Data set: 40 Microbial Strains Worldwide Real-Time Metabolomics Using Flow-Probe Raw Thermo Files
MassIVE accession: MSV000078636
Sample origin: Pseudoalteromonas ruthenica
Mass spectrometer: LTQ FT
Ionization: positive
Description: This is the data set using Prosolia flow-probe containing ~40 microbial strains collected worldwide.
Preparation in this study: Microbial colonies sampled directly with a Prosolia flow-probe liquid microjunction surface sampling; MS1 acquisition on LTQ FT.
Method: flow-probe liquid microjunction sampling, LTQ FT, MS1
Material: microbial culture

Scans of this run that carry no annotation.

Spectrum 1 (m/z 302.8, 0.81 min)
ProductMz,abundance
284.9,100.0
244.8,94.0
284.0,77.0
242.8,45.5
266.8,33.3
286.0,32.2
175.8,28.6
231.9,26.4
288.6,21.7
243.9,21.2
265.8,20.5
245.8,19.9
270.9,18.2
274.0,18.1
275.0,17.9
164.8,15.5
260.8,14.8
293.0,14.4
258.9,14.0
234.8,13.4
282.8,13.0
250.9,11.9
259.9,10.8
262.8,10.5
287.1,10.2
257.0,9.2
264.9,8.7
170.9,7.5
128.9,7.3
273.1,7.2
206.8,7.1
198.9,7.0
241.9,6.8
233.0,6.7
174.9,6.7
257.9,6.7

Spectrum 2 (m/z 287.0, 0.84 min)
ProductMz,abundance
269.9,100.0
268.9,85.6
270.9,36.2
268.0,10.9
154.9,8.6
228.0,5.8
159.8,5.3
250.9,3.8
228.9,3.0

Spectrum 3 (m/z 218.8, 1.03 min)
ProductMz,abundance
82.6,100.0
200.8,79.5
159.8,75.3
158.8,52.7
199.9,33.3
203.0,31.3
90.7,15.1
80.7,14.5
190.9,14.1
204.7,13.7
205.8,12.8
160.8,11.8
176.9,10.4
150.8,10.0
206.6,8.6
189.8,8.1
202.0,8.0
119.9,7.9
175.9,7.9
175.0,7.6
203.8,6.2
163.0,5.7
157.8,5.7
173.9,5.3
218.8,5.3
148.9,5.1
186.8,5.0
173.0,4.9
207.5,3.9
194.9,3.5
128.8,3.5
185.9,3.5
149.8,3.4
208.8,3.1
120.9,3.1

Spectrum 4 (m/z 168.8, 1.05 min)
ProductMz,abundance
150.8,100.0
151.8,52.1
149.9,33.7
140.8,31.2
139.9,10.0
153.9,6.8
123.8,5.9
153.0,5.4
69.8,5.2
124.9,4.8
126.9,4.7
136.8,4.6
112.8,4.0
154.9,3.9
122.9,3.9
108.9,3.5
125.9,3.3

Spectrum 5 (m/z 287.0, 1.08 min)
ProductMz,abundance
269.9,100.0
268.9,34.6
159.8,21.2
267.9,20.4
227.8,20.3
154.8,19.0
271.0,18.2
229.8,5.7
131.9,5.7
249.9,5.6
251.0,4.5
228.9,4.2
226.9,3.9
266.9,3.5

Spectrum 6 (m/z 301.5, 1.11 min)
ProductMz,abundance
282.8,100.0
242.7,91.6
232.8,52.2
283.9,28.7
284.9,27.2
243.8,21.9
265.0,19.1
164.8,17.0
265.9,16.3
175.9,15.5
254.9,15.5
286.8,14.6
240.8,9.9
268.8,9.6
196.7,7.9
244.9,7.7
170.8,6.5
128.9,6.5
258.0,6.3
256.0,5.7
139.9,5.5
222.8,5.4
260.7,5.4
188.1,5.4
188.9,4.9
274.1,4.9
258.9,4.4
259.9,4.2
257.0,4.2
182.8,4.2
185.9,4.0
185.0,4.0
272.0,3.7
285.9,3.7
198.8,3.7
180.9,3.7

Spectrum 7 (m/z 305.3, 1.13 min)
ProductMz,abundance
286.9,100.0
246.8,75.0
173.9,58.6
286.1,51.4
244.8,49.1
287.9,43.6
268.8,41.4
175.9,27.9
245.9,27.4
274.0,25.9
231.9,25.2
290.6,20.8
248.0,15.4
190.8,14.5
259.0,13.6
272.8,13.6
276.9,12.5
261.0,12.2
250.9,11.7
266.8,10.5
260.1,9.9
289.1,9.4
236.8,9.3
262.1,9.1
209.9,9.0
233.0,8.9
277.8,8.7
304.9,8.6
209.0,8.5
279.1,8.0
275.0,7.8
276.0,7.7
204.9,7.2
284.8,7.0
243.9,7.0
176.9,6.9

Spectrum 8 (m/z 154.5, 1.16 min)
ProductMz,abundance
126.8,100.0
136.8,28.4
135.8,22.9
137.8,12.5
125.8,12.0
69.8,8.6
112.9,6.7
62.7,5.0
109.8,4.2
122.9,4.1
84.8,3.8
108.9,3.8
97.7,3.4
110.9,3.3
98.8,3.2
94.7,3.1
111.9,3.0

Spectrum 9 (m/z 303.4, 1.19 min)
ProductMz,abundance
244.7,100.0
284.9,75.7
242.8,42.2
286.0,37.5
245.9,25.5
273.9,25.5
266.8,21.6
284.0,20.2
231.9,19.9
288.6,14.5
270.7,14.1
267.9,13.9
176.0,12.3
287.0,9.1
275.0,9.1
257.9,8.7
243.8,8.6
260.8,8.4
234.7,8.4
259.0,7.8
265.8,7.4
260.1,7.2
175.0,6.9
256.9,6.7
282.7,6.5
139.9,5.8
198.8,5.2
227.0,5.0
250.9,4.9
271.9,4.6
164.8,4.6
210.0,4.5
173.9,4.4
262.6,4.3
242.0,4.3
190.9,4.1

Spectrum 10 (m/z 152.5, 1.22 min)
ProductMz,abundance
134.8,100.0
96.8,21.6
124.8,15.1
135.8,14.7
123.8,14.7
133.8,14.5
108.8,13.2
94.9,9.0
119.9,8.8
110.9,8.4
109.9,7.6
106.9,6.4
152.8,3.8
120.9,3.8
92.9,3.5
82.8,3.4

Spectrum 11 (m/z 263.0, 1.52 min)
ProductMz,abundance
244.9,100.0
235.0,67.2
80.7,62.3
243.9,58.1
156.9,22.7
204.9,22.3
202.6,21.1
227.0,19.3
246.0,18.6
219.0,17.9
204.0,16.3
248.8,15.8
82.8,14.6
233.0,14.1
138.9,12.6
236.0,12.2
134.9,12.1
262.7,11.5
237.0,11.0
230.7,10.4
217.0,10.3
234.0,9.8
205.9,8.9
248.0,8.7
220.1,8.3
164.9,8.2
193.0,7.5
147.0,6.9
98.6,6.8
217.9,6.7
133.9,6.7
226.0,6.7
252.8,6.6
206.9,6.0
247.0,6.0
210.8,5.7

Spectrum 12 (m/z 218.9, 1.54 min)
ProductMz,abundance
200.8,100.0
159.8,81.2
202.9,66.7
82.7,60.7
158.8,49.9
199.9,41.7
206.2,28.0
204.9,18.6
176.9,17.5
191.0,17.3
175.8,13.7
80.7,13.7
201.9,12.9
175.0,12.6
163.0,11.9
160.9,11.5
173.9,10.6
218.9,10.1
90.7,9.9
203.9,9.3
189.9,9.2
119.8,7.7
157.9,6.7
150.8,6.5
149.0,6.2
120.9,5.7
182.9,5.2
134.9,5.0
148.0,4.9
162.0,4.9
207.0,4.3
173.0,4.1
189.0,4.1
193.0,4.0
122.9,3.7
98.8,3.6

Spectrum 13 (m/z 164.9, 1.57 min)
ProductMz,abundance
146.8,100.0
119.9,39.3
120.9,32.4
136.9,25.2
108.9,22.1
145.8,20.9
132.8,19.9
122.9,13.0
94.9,12.5
151.0,11.4
118.9,7.0
122.0,7.0
62.8,6.7
80.8,5.4
164.9,5.4
135.0,4.6
149.0,4.4
138.9,3.7
92.9,3.3
128.9,3.1
108.0,3.0

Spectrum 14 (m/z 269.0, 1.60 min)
ProductMz,abundance
251.0,100.0
200.7,48.2
209.9,37.5
135.8,35.1
208.8,31.4
167.9,23.7
210.8,23.5
236.7,22.0
252.8,20.9
254.7,18.8
250.0,17.1
164.7,14.0
232.9,13.8
150.8,11.6
80.6,10.3
168.9,8.9
253.8,8.6
251.9,8.1
222.9,7.8
96.7,6.7
240.9,6.1
231.8,5.4
256.7,4.7
224.9,4.4
224.0,4.3
238.9,4.1
255.8,4.1
225.7,3.8
230.9,3.6
229.8,3.5
208.0,3.5
242.9,3.4
240.0,3.4
155.9,3.1

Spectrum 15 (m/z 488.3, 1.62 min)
ProductMz,abundance
470.3,100.0
413.2,43.3
471.3,33.0
372.7,24.4
453.2,24.2
430.7,20.2
370.8,16.8
469.3,15.6
452.1,13.0
429.8,12.3
414.2,10.0
369.9,9.8
428.8,9.8
371.8,9.5
451.1,9.4
254.7,5.7
256.7,5.4
427.9,4.9
368.8,3.6
400.8,3.6
449.9,3.3
442.9,3.2
459.2,3.1

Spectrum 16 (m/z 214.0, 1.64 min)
ProductMz,abundance
196.9,100.0
194.8,66.3
195.9,36.4
154.9,34.0
96.6,31.1
168.8,17.1
153.8,13.2
62.8,8.6
172.0,8.3
184.9,7.1
170.9,5.6
186.8,4.8
180.0,3.5
98.6,3.4
198.1,3.2
185.9,3.1
170.0,3.1

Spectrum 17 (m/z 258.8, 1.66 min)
ProductMz,abundance
198.7,100.0
200.7,96.6
240.8,17.6
199.8,13.9
80.6,12.7
154.7,10.7
239.9,7.4
82.6,7.0
140.7,5.8
96.7,4.9
216.8,4.4
222.9,4.3
241.9,4.1
221.9,3.4
226.7,3.2
214.8,3.1

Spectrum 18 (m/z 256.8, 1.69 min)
ProductMz,abundance
198.7,100.0
196.7,38.6
238.9,14.3
80.7,6.1
237.9,5.3
199.8,4.6
82.6,3.4

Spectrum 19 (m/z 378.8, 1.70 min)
ProductMz,abundance
269.0,100.0
320.7,63.4
360.9,60.4
319.9,43.6
318.8,37.2
260.7,31.3
262.8,27.5
360.0,27.3
266.1,22.7
321.9,18.7
343.0,17.8
317.9,17.0
342.1,15.4
258.9,14.0
335.1,11.8
310.9,9.6
362.0,9.6
336.0,9.3
259.8,7.0
251.0,6.7
340.9,5.9
332.9,5.3
344.1,4.8
339.9,4.0
261.9,3.9
334.0,3.7
358.2,3.3

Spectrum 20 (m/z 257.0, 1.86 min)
ProductMz,abundance
198.7,100.0
196.7,31.8
238.8,10.3
80.7,7.4
82.7,4.1
237.9,3.8
199.8,3.6
140.7,3.2

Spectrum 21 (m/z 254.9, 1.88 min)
ProductMz,abundance
196.7,100.0
80.6,22.6
237.0,19.7
235.9,18.4
194.0,8.9
195.0,8.6
82.7,7.4
237.9,7.3
212.0,5.5
244.8,5.2
138.7,5.0
239.0,5.0
226.9,4.9
240.7,4.8
228.0,4.7
225.8,4.1
158.0,3.8
210.0,3.6
229.0,3.3

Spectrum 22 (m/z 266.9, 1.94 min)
ProductMz,abundance
250.9,100.0
252.8,79.6
198.7,35.0
247.9,29.6
251.9,23.9
208.8,22.3
248.9,20.8
249.9,18.9
253.9,15.4
133.8,12.5
207.8,12.3
254.9,11.2
206.8,10.9
238.0,6.0
222.0,4.9
151.9,4.8
225.8,4.6
136.0,4.5
206.0,4.1
159.8,4.0
229.9,4.0
195.0,3.8
169.0,3.7
223.0,3.5
238.9,3.3
241.0,3.2
82.8,3.1

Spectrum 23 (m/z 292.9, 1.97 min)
ProductMz,abundance
275.0,100.0
175.9,68.9
273.9,67.9
234.0,22.8
249.0,20.5
234.8,20.3
235.9,19.3
224.7,18.6
276.1,18.2
267.0,16.0
247.9,14.9
231.9,14.8
265.0,13.7
173.8,13.6
264.0,12.7
232.9,12.4
255.9,11.5
194.9,11.2
266.0,10.9
292.9,10.0
282.9,9.7
192.0,8.3
249.9,7.8
196.9,7.8
177.0,7.6
140.0,7.6
250.9,7.4
245.1,7.3
253.7,6.5
222.9,6.1
263.0,6.1
278.7,6.1
268.0,6.0
256.9,6.0
277.0,5.6
198.9,5.4

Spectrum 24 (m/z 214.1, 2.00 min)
ProductMz,abundance
197.0,100.0
194.8,45.2
154.9,32.0
96.6,31.5
195.9,30.3
153.9,16.7
168.8,10.6
171.9,7.9
184.9,7.5
198.0,7.3
170.8,6.5
98.8,5.0
62.7,4.3
186.9,4.0
69.8,3.1

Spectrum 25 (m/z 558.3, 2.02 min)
ProductMz,abundance
440.8,100.0
442.7,83.5
498.9,53.0
441.9,50.0
500.7,49.0
438.8,40.2
540.2,39.4
499.9,36.7
520.8,35.6
498.2,35.0
538.8,33.0
439.9,31.5
490.6,30.1
522.0,27.5
522.9,27.4
488.7,24.5
541.2,17.4
512.8,16.7
539.4,15.7
430.6,14.7
530.5,13.6
511.6,13.5
432.7,13.5
510.7,12.9
496.6,11.8
528.5,11.0
374.6,10.7
529.4,9.1
519.8,8.9
376.7,7.9
404.8,7.7
518.7,7.5
436.7,7.2
384.7,7.2
402.8,6.0
322.8,5.1

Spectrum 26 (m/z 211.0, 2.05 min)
ProductMz,abundance
193.9,100.0
167.9,44.4
150.9,40.6
192.8,31.0
191.8,12.4
149.9,9.1
183.1,8.7
145.8,7.7
82.7,7.6
80.6,6.9
178.7,6.7
210.8,3.4

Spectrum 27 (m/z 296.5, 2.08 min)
ProductMz,abundance
278.0,100.0
279.0,76.2
238.7,75.8
180.7,43.0
237.9,24.2
236.9,21.7
268.9,21.3
250.9,21.1
267.9,17.3
175.9,17.2
261.0,16.9
235.9,15.5
225.0,14.5
192.8,14.2
253.0,13.6
252.0,13.3
276.9,11.7
226.9,11.2
280.1,11.0
160.0,10.9
225.9,10.6
190.8,9.4
266.9,9.2
250.0,8.8
286.9,7.9
178.9,7.9
198.9,7.4
259.9,7.0
228.8,7.0
281.0,6.3
227.9,6.3
263.9,5.8
283.0,5.8
183.0,5.7
285.8,5.7
164.8,5.7

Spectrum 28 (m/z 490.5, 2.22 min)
ProductMz,abundance
471.3,100.0
374.7,95.2
453.2,79.9
472.3,73.0
372.7,60.6
432.7,60.0
454.1,47.2
431.8,37.5
473.3,31.4
414.2,25.0
371.8,23.6
256.8,23.2
430.8,22.5
373.8,21.4
455.1,20.7
444.9,17.3
400.9,14.9
429.8,14.6
402.0,14.0
422.8,13.7
462.6,10.8
254.7,10.6
370.7,9.8
258.8,8.7
461.2,8.7
451.8,8.6
376.2,8.3
418.5,8.3
447.3,8.0
376.8,7.9
403.0,7.6
415.1,7.2
421.8,6.0
443.9,5.4
446.2,4.8
419.2,4.7

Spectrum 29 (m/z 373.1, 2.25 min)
ProductMz,abundance
356.0,100.0
256.7,84.4
254.7,58.1
355.0,45.4
313.9,45.3
255.8,40.1
353.9,32.0
312.9,23.7
314.9,22.0
311.9,21.6
253.8,20.3
357.0,18.1
316.0,15.8
340.1,10.1
258.0,9.0
329.1,8.8
337.0,8.8
328.0,8.8
343.9,7.5
335.9,7.4
326.0,6.0
258.8,5.3
345.9,5.1
331.7,4.7
333.8,4.3
330.2,4.3
342.3,4.3
215.9,4.1
327.0,4.1
344.9,3.9
269.9,3.9
352.8,3.5
252.9,3.5
304.0,3.4
338.1,3.3
210.0,3.3

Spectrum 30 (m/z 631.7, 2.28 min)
ProductMz,abundance
514.7,100.0
572.7,63.6
613.1,41.8
512.6,38.4
515.8,34.8
516.6,34.1
614.2,32.6
574.7,32.0
612.1,27.9
562.6,27.1
573.8,27.1
594.8,26.1
513.7,24.2
570.7,18.9
595.7,18.6
564.5,17.2
584.8,13.0
571.8,11.9
504.8,11.6
586.2,11.3
510.5,11.2
596.6,10.6
588.2,10.3
602.4,9.2
563.7,8.7
592.4,8.2
506.6,6.6
593.9,6.2
604.6,6.2
468.7,5.4
603.3,5.1
396.8,4.7
585.4,4.4
601.4,4.0
477.9,4.0
587.2,3.8

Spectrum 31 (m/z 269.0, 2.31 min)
ProductMz,abundance
252.8,100.0
250.9,56.4
254.8,50.9
135.8,36.1
253.9,24.3
251.9,23.1
200.7,22.6
250.0,19.3
209.9,16.8
210.9,15.2
255.8,12.7
208.7,12.3
236.6,10.0
168.0,9.6
80.6,7.8
150.8,7.2
164.8,5.9
223.0,5.9
233.0,5.6
256.8,5.1
223.9,4.7
96.7,4.5
240.9,4.4
225.9,4.1
169.0,3.1

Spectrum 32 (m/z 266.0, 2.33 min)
ProductMz,abundance
250.9,100.0
252.8,80.6
196.7,64.6
206.8,63.8
248.9,63.3
246.9,29.0
247.9,24.9
249.9,18.1
148.8,14.2
251.8,10.0
207.8,8.1
82.6,7.2
237.0,7.0
254.8,7.0
133.8,6.5
220.9,5.9
208.9,5.9
198.7,5.0
218.9,4.5
228.9,4.5
238.0,4.4
80.8,4.3
239.1,3.6
168.9,3.5
226.9,3.4
223.0,3.4
195.0,3.3
230.0,3.1
205.0,3.0
149.9,3.0
151.8,3.0

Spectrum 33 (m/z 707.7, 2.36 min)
ProductMz,abundance
590.6,100.0
670.7,51.7
648.4,51.4
588.6,50.9
592.6,48.5
591.8,40.0
650.6,39.8
660.5,33.8
688.6,33.8
690.2,32.5
671.8,30.4
649.7,25.2
689.4,22.4
638.5,21.2
687.9,20.9
589.8,20.2
640.6,19.2
646.4,16.0
661.6,16.0
586.7,15.4
669.8,14.0
534.4,13.3
672.7,13.0
668.7,11.9
580.6,10.5
544.6,10.3
639.6,10.0
676.6,9.6
587.8,9.3
662.6,9.1
649.0,9.0
680.3,8.8
667.8,8.7
683.4,8.5
685.1,8.3
677.8,8.1

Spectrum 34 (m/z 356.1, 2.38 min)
ProductMz,abundance
284.8,100.0
266.9,34.5
285.8,26.4
286.8,10.7
268.9,10.4
267.9,7.7
339.0,7.2
296.7,3.2
337.0,3.1

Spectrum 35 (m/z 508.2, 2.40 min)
ProductMz,abundance
390.7,100.0
392.7,95.1
449.9,84.4
450.8,83.3
448.8,77.1
490.4,63.2
489.1,51.0
391.9,41.5
471.8,39.9
388.8,39.6
470.8,36.7
389.9,35.9
440.7,35.1
489.8,28.6
473.0,27.9
382.7,27.1
462.9,24.1
447.9,23.6
446.7,22.3
480.6,19.4
380.7,19.2
491.3,18.5
461.9,18.4
438.6,16.8
460.9,15.6
272.8,14.5
271.9,14.3
439.9,14.2
478.3,12.3
273.9,10.9
274.8,10.9
479.1,9.2
354.8,8.9
378.5,8.4
387.9,8.3
352.8,8.0

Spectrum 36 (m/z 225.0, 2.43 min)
ProductMz,abundance
164.7,100.0
206.9,79.0
208.9,68.3
210.8,62.6
207.9,25.7
205.9,24.3
209.9,23.4
196.9,19.5
166.7,17.9
98.7,17.2
96.6,12.5
180.9,9.6
212.8,7.4
195.9,7.2
224.9,7.0
165.8,6.6
192.8,6.5
211.8,5.7
80.6,5.4
214.9,5.4
198.9,5.0
179.0,4.7
197.9,4.3
189.0,4.2
179.9,4.2
183.0,4.0
168.9,3.9
182.0,3.8
213.8,3.7
195.0,3.4
178.0,3.3

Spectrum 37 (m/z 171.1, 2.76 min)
ProductMz,abundance
151.8,100.0
152.8,72.9
142.8,37.1
156.0,14.7
112.8,12.3
141.9,9.2
126.9,7.8
128.9,7.8
154.8,7.5
153.9,6.8
125.9,5.6
127.9,5.5
170.8,5.3
143.9,4.8
124.9,4.2
123.9,4.0
144.9,3.9
134.9,3.7
113.9,3.3

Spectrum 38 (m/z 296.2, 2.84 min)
ProductMz,abundance
277.0,100.0
278.1,85.2
238.7,61.6
251.0,38.4
266.9,36.4
224.9,35.2
279.0,31.9
237.8,30.4
180.7,28.2
235.9,26.5
236.9,25.6
252.0,23.0
176.0,17.6
249.0,17.6
198.5,17.6
258.9,16.2
192.8,16.0
268.0,15.1
268.9,15.1
284.7,14.4
252.9,14.1
164.8,14.0
234.9,13.3
190.8,12.1
256.8,11.1
250.0,10.7
287.0,10.5
226.9,9.9
159.9,9.8
263.0,8.7
254.8,8.5
260.0,8.4
260.9,8.3
210.9,7.1
209.0,6.9
207.0,6.9

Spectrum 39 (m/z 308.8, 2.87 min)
ProductMz,abundance
249.8,100.0
194.9,62.1
153.8,60.2
250.8,37.8
290.0,36.5
290.9,29.6
251.8,19.3
292.0,15.1
177.0,11.1
190.9,10.2
265.1,9.6
263.9,7.6
238.8,7.2
210.9,7.0
248.9,6.7
272.8,6.7
191.9,6.4
281.0,6.3
288.8,5.5
240.8,5.0
179.0,4.9
271.9,4.9
196.0,4.8
96.7,4.5
139.9,4.4
233.0,4.1
247.9,4.0
293.6,3.9
280.0,3.8
271.0,3.7
294.7,3.7
172.8,3.4
282.0,3.3
263.0,3.3
221.1,3.2
192.9,3.1

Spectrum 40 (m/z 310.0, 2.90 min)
ProductMz,abundance
252.7,100.0
292.0,59.4
251.8,50.0
250.8,47.6
290.9,39.0
249.9,34.0
292.9,31.1
265.0,20.0
190.9,16.5
194.9,16.0
196.7,12.9
273.9,12.0
248.9,11.3
283.0,10.9
134.9,10.9
195.9,10.0
272.9,9.9
238.9,9.5
267.0,9.1
242.8,8.5
194.0,7.7
270.9,7.5
280.9,6.6
192.9,6.3
221.0,6.0
240.9,5.8
262.9,5.7
275.0,5.6
96.7,5.5
155.0,5.3
268.8,5.2
263.9,5.1
286.7,5.1
98.6,5.0
164.8,4.8
293.9,4.6
